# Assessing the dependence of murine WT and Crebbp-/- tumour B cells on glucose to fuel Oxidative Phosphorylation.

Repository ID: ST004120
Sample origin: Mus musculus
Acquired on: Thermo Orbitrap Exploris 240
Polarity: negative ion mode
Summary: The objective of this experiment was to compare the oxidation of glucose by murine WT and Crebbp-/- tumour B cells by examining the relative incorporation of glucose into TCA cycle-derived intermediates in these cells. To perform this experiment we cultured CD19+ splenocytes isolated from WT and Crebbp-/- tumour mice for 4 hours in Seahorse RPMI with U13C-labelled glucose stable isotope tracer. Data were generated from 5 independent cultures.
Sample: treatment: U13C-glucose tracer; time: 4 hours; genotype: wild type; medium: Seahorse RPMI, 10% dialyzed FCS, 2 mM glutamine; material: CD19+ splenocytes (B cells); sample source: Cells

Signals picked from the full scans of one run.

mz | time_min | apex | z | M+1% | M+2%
739.428 | 15.19 | 2.9e5 | 3 | 93 | -
792.241 | 15.19 | 2.5e5 | 2 | 60 | -
187.955 | 15.19 | 2.4e5 | - | - | -
188.934 | 15.19 | 2.4e5 | - | - | -
780.762 | 15.19 | 2.3e5 | - | - | -
181.009 | 15.19 | 2.3e5 | - | - | -
359.891 | 15.19 | 2.2e5 | - | - | -
364.873 | 15.19 | 2.2e5 | - | - | -
845.392 | 15.19 | 1.6e5 | - | - | -
268.963 | 15.19 | 1.5e5 | - | - | -
71.014 | 15.19 | 1.5e5 | - | - | -
816.083 | 15.19 | 1.4e5 | - | - | -
230.939 | 15.19 | 9.3e4 | - | - | -
165.058 | 15.19 | 8.8e4 | - | - | -
162.931 | 15.19 | 8.3e4 | - | - | -
78.229 | 15.19 | 7.7e4 | - | - | -
85.750 | 15.19 | 6.9e4 | - | - | -
696.778 | 15.21 | 5.1e5 | - | - | -
739.258 | 15.21 | 3.1e5 | 2 | 90 | -
746.756 | 15.21 | 3.0e5 | - | - | -
431.868 | 15.21 | 2.8e5 | - | - | -
495.841 | 15.21 | 1.9e5 | - | - | -
162.999 | 15.21 | 1.7e5 | - | - | -
168.962 | 15.21 | 1.7e5 | - | - | -
387.878 | 15.21 | 1.7e5 | - | - | -
354.892 | 15.21 | 1.6e5 | - | - | -
717.446 | 15.21 | 1.6e5 | - | - | -
228.920 | 15.21 | 1.4e5 | - | - | -
99.006 | 15.21 | 1.4e5 | - | - | -
750.262 | 15.21 | 1.2e5 | - | - | -
253.927 | 15.21 | 1.2e5 | - | - | -
163.994 | 15.21 | 1.1e5 | - | - | -
203.087 | 15.21 | 1.0e5 | - | - | -
754.417 | 15.22 | 2.3e5 | - | - | -
795.416 | 15.22 | 1.6e5 | - | - | -
702.791 | 15.22 | 1.4e5 | - | - | -
874.044 | 15.22 | 1.3e5 | - | - | -
788.422 | 15.22 | 9.7e4 | - | - | -
184.962 | 15.22 | 8.6e4 | - | - | -
403.875 | 15.22 | 6.4e4 | - | - | -
789.404 | 15.24 | 6.0e5 | - | - | -
895.368 | 15.24 | 2.8e5 | - | - | -
686.777 | 15.24 | 1.9e5 | - | - | -
266.929 | 15.24 | 1.8e5 | - | - | -
402.883 | 15.24 | 7.2e4 | - | - | -
91.022 | 15.25 | 5.9e5 | - | - | -
228.940 | 15.25 | 2.9e5 | - | - | -
228.942 | 15.25 | 1.4e5 | - | - | -
810.071 | 15.25 | 1.1e5 | - | - | -
167.066 | 15.25 | 9.6e4 | - | - | -
200.119 | 15.25 | 9.1e4 | - | - | -
158.944 | 15.25 | 8.5e4 | - | - | -
116.072 | 15.25 | 7.9e4 | - | - | -
708.772 | 15.25 | 7.4e4 | - | - | -
97.041 | 15.25 | 6.1e4 | - | - | -
648.118 | 15.27 | 1.8e5 | - | - | -
156.943 | 15.27 | 1.6e5 | - | - | -
808.755 | 15.27 | 9.1e4 | - | - | -
113.024 | 15.27 | 8.8e4 | - | - | -
668.785 | 15.27 | 8.4e4 | - | - | -
143.071 | 15.27 | 6.5e4 | - | - | -
817.733 | 15.28 | 7.0e4 | - | - | -
470.837 | 15.28 | 6.4e4 | - | - | -
505.834 | 15.28 | 4.3e4 | - | - | -
91.040 | 15.30 | 1.3e5 | - | - | -
710.118 | 15.30 | 1.1e5 | - | - | -
122.971 | 15.30 | 8.5e4 | - | - | -
716.757 | 15.30 | 6.3e4 | - | - | -
396.861 | 15.30 | 5.6e4 | - | - | -
752.078 | 15.31 | 7.7e4 | - | - | -
556.806 | 15.31 | 7.4e4 | - | - | -
709.431 | 15.31 | 3.8e4 | - | - | -
843.380 | 15.33 | 1.0e5 | - | - | -
878.705 | 15.33 | 8.0e4 | - | - | -
91.022 | 15.35 | 5.3e5 | - | - | -
832.712 | 15.35 | 1.8e5 | - | - | -
74.025 | 15.35 | 1.4e5 | - | - | -
715.755 | 15.35 | 1.3e5 | - | - | -
830.050 | 15.35 | 1.2e5 | - | - | -
724.085 | 15.35 | 1.1e5 | - | - | -
808.060 | 15.35 | 1.1e5 | - | - | -
503.824 | 15.35 | 8.0e4 | - | - | -
885.695 | 15.35 | 7.4e4 | - | - | -
822.721 | 15.35 | 7.3e4 | - | - | -
865.371 | 15.35 | 7.2e4 | - | - | -
694.263 | 15.35 | 6.2e4 | 2 | 134 | -
523.820 | 15.35 | 5.5e4 | - | - | -
874.701 | 15.35 | 5.0e4 | - | - | -
620.784 | 15.36 | 4.5e5 | - | - | -
640.779 | 15.36 | 3.4e5 | 1 | 19 | -
693.761 | 15.36 | 3.3e5 | 1 | 25 | -
673.766 | 15.36 | 3.3e5 | 1 | 21 | -
726.748 | 15.36 | 2.7e5 | - | - | -
746.743 | 15.36 | 2.2e5 | - | - | -
779.730 | 15.36 | 2.0e5 | - | - | -
688.764 | 15.36 | 1.4e5 | - | - | -
662.774 | 15.36 | 1.3e5 | - | - | -
799.724 | 15.36 | 1.2e5 | - | - | -
794.728 | 15.36 | 1.0e5 | - | - | -
768.737 | 15.36 | 1.0e5 | - | - | -
759.407 | 15.36 | 9.5e4 | - | - | -
737.418 | 15.36 | 9.1e4 | - | - | -
621.285 | 15.36 | 8.6e4 | - | - | -
810.730 | 15.36 | 8.2e4 | - | - | -
821.720 | 15.36 | 7.8e4 | - | - | -
757.748 | 15.36 | 7.7e4 | 3 | 74 | -
704.765 | 15.36 | 6.8e4 | - | - | -
668.763 | 15.36 | 6.6e4 | - | - | -
356.374 | 15.36 | 5.1e4 | - | - | -
727.249 | 15.36 | 5.1e4 | - | - | -
629.801 | 15.36 | 3.9e4 | - | - | -
116.960 | 15.38 | 6.6e5 | - | - | -
840.699 | 15.38 | 4.3e5 | - | - | -
567.801 | 15.38 | 2.5e5 | - | - | -
587.798 | 15.38 | 2.4e5 | 1 | 24 | -
681.753 | 15.38 | 1.9e5 | - | - | -
701.747 | 15.38 | 1.3e5 | - | - | -
609.790 | 15.38 | 1.0e5 | - | - | -
670.761 | 15.38 | 9.6e4 | - | - | -
754.729 | 15.38 | 9.5e4 | - | - | -
787.717 | 15.38 | 8.9e4 | - | - | -
342.883 | 15.38 | 8.7e4 | - | - | -
409.356 | 15.38 | 8.4e4 | - | - | -
651.783 | 15.38 | 8.1e4 | - | - | -
723.742 | 15.38 | 8.1e4 | - | - | -
120.972 | 15.38 | 7.2e4 | - | - | -
712.752 | 15.38 | 7.0e4 | - | - | -
564.793 | 15.38 | 5.6e4 | - | - | -
818.716 | 15.38 | 5.6e4 | - | - | -
534.815 | 15.38 | 5.3e4 | - | - | -
355.873 | 15.39 | 5.7e5 | - | - | -
375.869 | 15.39 | 5.3e5 | - | - | -
628.771 | 15.39 | 5.3e5 | 1 | 14 | -
522.806 | 15.39 | 4.7e5 | - | - | -
734.735 | 15.39 | 3.1e5 | - | - | -
562.799 | 15.39 | 2.9e5 | - | - | -
575.788 | 15.39 | 1.6e5 | - | - | -
461.837 | 15.39 | 1.5e5 | - | - | -
648.766 | 15.39 | 1.4e5 | - | - | -
469.824 | 15.39 | 1.1e5 | - | - | -
795.704 | 15.39 | 9.5e4 | - | - | -
194.906 | 15.39 | 8.3e4 | - | - | -
762.717 | 15.39 | 7.0e4 | - | - | -
302.891 | 15.39 | 6.7e4 | - | - | -
458.829 | 15.39 | 5.9e4 | - | - | -
860.696 | 15.39 | 5.2e4 | - | - | -
372.860 | 15.39 | 5.0e4 | - | - | -
376.371 | 15.39 | 4.7e4 | - | - | -
328.888 | 15.39 | 3.6e4 | - | - | -
456.834 | 15.41 | 5.7e5 | - | - | -
363.860 | 15.41 | 3.3e5 | 1 | 12 | -
383.856 | 15.41 | 2.4e5 | - | - | -
856.673 | 15.41 | 2.3e5 | - | - | -
636.757 | 15.41 | 2.1e5 | - | - | -
750.709 | 15.41 | 2.0e5 | - | - | -
689.740 | 15.41 | 1.4e5 | - | - | -
656.753 | 15.41 | 1.1e5 | - | - | -
583.775 | 15.41 | 1.1e5 | - | - | -
591.762 | 15.41 | 1.1e5 | - | - | -
500.824 | 15.41 | 1.1e5 | - | - | -
603.771 | 15.41 | 9.9e4 | - | - | -
625.765 | 15.41 | 7.7e4 | - | - | -
405.846 | 15.41 | 6.5e4 | - | - | -
646.743 | 15.41 | 3.7e4 | - | - | -
424.829 | 15.42 | 3.6e5 | 1 | 24 | -
538.780 | 15.42 | 3.2e5 | - | - | -
644.745 | 15.42 | 2.9e5 | - | - | -
578.773 | 15.42 | 1.7e5 | - | - | -
872.647 | 15.42 | 1.3e5 | - | - | -
477.811 | 15.42 | 1.3e5 | - | - | -
652.731 | 15.42 | 1.2e5 | - | - | -
611.759 | 15.42 | 1.1e5 | - | - | -
599.749 | 15.42 | 9.9e4 | - | - | -
284.898 | 15.42 | 8.3e4 | - | - | -
312.876 | 15.42 | 7.6e4 | - | - | -
684.736 | 15.42 | 7.2e4 | - | - | -
686.735 | 15.42 | 6.8e4 | - | - | -
622.763 | 15.42 | 5.5e4 | - | - | -
633.751 | 15.42 | 5.3e4 | - | - | -
580.768 | 15.42 | 5.1e4 | - | - | -
694.722 | 15.42 | 4.5e4 | - | - | -
413.833 | 15.42 | 3.8e4 | - | - | -
344.853 | 15.42 | 3.3e4 | - | - | -
472.808 | 15.44 | 3.7e5 | - | - | -
660.719 | 15.44 | 2.3e5 | - | - | -
371.846 | 15.44 | 1.9e5 | 1 | 19 | -
766.683 | 15.44 | 1.5e5 | - | - | -
391.843 | 15.44 | 1.3e5 | - | - | -
516.798 | 15.44 | 1.1e5 | - | - | -
485.798 | 15.44 | 1.1e5 | - | - | -
379.833 | 15.44 | 1.0e5 | - | - | -
888.621 | 15.44 | 1.0e5 | - | - | -
368.842 | 15.44 | 9.0e4 | - | - | -
705.714 | 15.44 | 7.9e4 | - | - | -
619.745 | 15.44 | 7.6e4 | - | - | -
713.700 | 15.44 | 7.3e4 | - | - | -
607.736 | 15.44 | 7.1e4 | - | - | -
180.932 | 15.44 | 6.7e4 | - | - | -
474.806 | 15.44 | 6.1e4 | - | - | -
702.708 | 15.44 | 5.5e4 | - | - | -
